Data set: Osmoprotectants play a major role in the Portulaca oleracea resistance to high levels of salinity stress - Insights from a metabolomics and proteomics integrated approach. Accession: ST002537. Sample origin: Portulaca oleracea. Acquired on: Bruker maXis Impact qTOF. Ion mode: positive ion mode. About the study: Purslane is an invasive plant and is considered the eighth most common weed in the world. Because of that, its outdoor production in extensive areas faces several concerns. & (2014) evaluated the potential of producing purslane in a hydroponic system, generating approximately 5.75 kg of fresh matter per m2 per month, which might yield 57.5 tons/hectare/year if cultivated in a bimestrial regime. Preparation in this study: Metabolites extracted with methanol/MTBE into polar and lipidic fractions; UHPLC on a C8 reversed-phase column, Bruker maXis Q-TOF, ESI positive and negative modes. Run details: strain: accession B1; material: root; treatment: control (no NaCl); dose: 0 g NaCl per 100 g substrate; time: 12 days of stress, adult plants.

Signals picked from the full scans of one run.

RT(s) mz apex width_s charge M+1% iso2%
4 581.4 2.3e3 2 - - -
4 449.3 2.2e3 2 - - -
4 829.7 2.1e3 1 - - -
4 381.3 1.8e3 2 - - -
4 311.2 1.4e3 2 - - -
4 908.2 1.2e3 3 - - -
4 281.1 1.2e3 1 - - -
5 399.2 2.2e3 2 - - -
5 487.4 2.1e3 1 - - -
5 291.2 2.0e3 2 - - -
5 801.7 2.0e3 1 - - -
5 575.4 1.9e3 2 - - -
5 765.2 1.7e3 1 - - -
5 237.1 1.5e3 2 - - -
5 976.2 1.3e3 3 - - -
5 285.2 1.2e3 2 - - -
5 341.3 2.2e3 2 - - -
5 173.1 2.1e3 3 - - -
5 245.1 2.1e3 2 - - -
5 267.2 2.0e3 2 - - -
5 437.2 1.9e3 2 - - -
5 329.2 1.9e3 2 - - -
5 625.4 1.9e3 1 - - -
5 385.2 1.8e3 2 - - -
5 367.3 1.7e3 2 - - -
5 241.1 1.6e3 3 - - -
5 281.2 1.6e3 2 - - -
5 619.4 1.5e3 1 - - -
5 531.5 1.5e3 1 - - -
5 102.1 1.4e3 1 - - -
5 197.1 1.3e3 2 - - -
6 930.2 2.2e3 3 - - -
6 884.5 1.9e3 2 - - -
6 446.9 1.6e3 2 - - -
6 378.9 1.5e3 3 - - -
6 669.4 1.3e3 2 - - -
6 907.5 2.1e3 3 - - -
6 884.8 1.8e3 3 - - -
7 197.0 2.0e3 4 - - -
7 424.9 1.5e3 3 - - -
7 277.0 1.3e3 2 - - -
7 288.9 2.2e3 4 - - -
8 175.0 2.2e3 8 - - -
10 220.0 1.8e3 4 - - -
13 177.0 1.6e3 16 - - -
13 238.0 1.4e3 3 - - -
13 160.0 1.4e3 5 - - -
14 103.1 2.1e3 58 - - -
16 220.0 1.5e3 2 - - -
23 236.0 1.2e3 4 - - -
24 220.0 1.4e3 3 - - -
28 119.1 1.5e3 13 - - -
28 225.1 1.1e3 3 - - -
41 203.0 2.2e3 40 - - -
42 218.0 2.0e3 40 - - -
43 220.0 1.6e3 5 - - -
44 161.0 2.2e3 3 - - -
44 130.0 2.0e3 3 - - -
44 639.9 1.5e3 2 - - -
44 290.0 1.3e3 2 - - -
44 183.0 1.9e3 2 - - -
44 111.0 1.8e3 2 - - -
44 299.0 1.7e3 2 - - -
44 441.0 1.6e3 1 - - -
44 119.1 1.5e3 10 - - -
44 86.5 1.5e3 3 - - -
44 175.1 1.4e3 2 - - -
45 242.0 2.2e3 3 - - -
45 640.9 2.1e3 2 - - -
45 400.9 2.1e3 3 - - -
45 107.0 2.0e3 2 - - -
45 106.0 1.8e3 3 - - -
45 101.0 1.8e3 2 - - -
45 273.0 1.7e3 3 - - -
45 85.0 1.6e3 3 - - -
45 85.0 1.5e3 2 - - -
45 413.9 1.3e3 3 - - -
45 159.0 1.1e3 3 - - -
45 135.0 2.2e3 3 - - -
45 102.6 1.4e3 3 - - -
47 220.0 1.5e3 2 - - -
49 410.8 1.9e3 3 - - -
50 358.8 2.0e3 2 - - -
50 512.8 1.6e3 2 - - -
50 124.9 1.4e3 2 - - -
50 190.9 2.2e3 3 - - -
50 526.8 2.1e3 3 - - -
50 528.8 1.5e3 1 - - -
53 119.1 1.7e3 4 - - -
53 203.0 1.4e3 5 - - -
53 304.1 1.6e3 3 - - -
53 218.0 1.5e3 3 - - -
54 383.1 2.1e3 1 - - -
55 165.0 1.8e3 3 - - -
56 343.1 1.6e3 1 - - -
56 279.0 1.5e3 2 - - -
56 416.9 2.2e3 2 - - -
56 184.1 2.0e3 2 - - -
56 197.0 1.4e3 7 - - -
58 287.1 1.5e3 3 - - -
